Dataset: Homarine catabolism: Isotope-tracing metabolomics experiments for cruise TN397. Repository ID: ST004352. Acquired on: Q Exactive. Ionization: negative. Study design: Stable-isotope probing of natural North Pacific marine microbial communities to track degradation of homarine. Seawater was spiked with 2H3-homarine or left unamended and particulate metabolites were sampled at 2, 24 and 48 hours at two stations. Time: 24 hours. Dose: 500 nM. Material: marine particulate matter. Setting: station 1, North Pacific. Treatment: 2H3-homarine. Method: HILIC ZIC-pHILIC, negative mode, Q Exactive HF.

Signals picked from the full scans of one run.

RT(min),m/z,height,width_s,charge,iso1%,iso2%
19.67,149.035,8.3e4,7,-,-,-
19.67,167.057,6.1e4,12,-,-,-
19.67,153.030,5.1e4,13,-,-,-
19.67,137.071,4.7e4,7,-,-,-
19.67,211.074,4.5e4,9,-,-,-
19.67,190.062,4.1e4,16,-,-,-
19.67,134.894,4.1e4,12,-,-,-
19.69,92.959,6.7e4,35,-,-,-
19.69,135.038,4.4e4,30,-,-,-
19.69,230.105,3.9e4,19,-,-,-
19.70,88.987,8.3e4,32,-,-,-
19.70,171.138,7.0e4,39,-,-,-
19.70,82.048,4.5e4,13,-,-,-
19.73,173.104,7.5e4,22,-,-,-
19.75,61.001,3.3e5,6,-,-,-
19.75,61.037,6.1e4,12,-,-,-
19.75,194.906,4.8e4,7,-,-,-
19.78,96.044,6.8e4,44,-,-,-
19.78,83.032,4.4e4,11,-,-,-
19.78,256.947,4.2e4,16,-,-,-
19.80,88.039,4.8e4,5,-,-,-
19.81,103.039,4.3e4,37,-,-,-
19.84,61.027,8.3e4,17,-,-,-
19.86,158.072,4.3e4,13,-,-,-
19.87,61.017,3.3e5,5,-,-,-
19.87,227.058,4.4e4,39,-,-,-
19.90,137.940,1.3e5,102,-,-,-
19.90,107.037,8.2e4,17,-,-,-
19.90,155.046,5.5e4,31,-,-,-
19.90,232.084,4.7e4,8,-,-,-
19.90,172.051,4.5e4,7,-,-,-
19.90,243.100,4.5e4,19,-,-,-
19.90,207.088,4.3e4,11,-,-,-
19.90,143.071,4.2e4,15,-,-,-
19.90,139.014,4.2e4,8,-,-,-
19.90,190.081,4.1e4,6,-,-,-
19.92,230.105,4.8e4,11,-,-,-
19.92,218.068,4.0e4,7,-,-,-
19.93,162.030,5.8e4,19,-,-,-
19.93,185.047,5.0e4,14,-,-,-
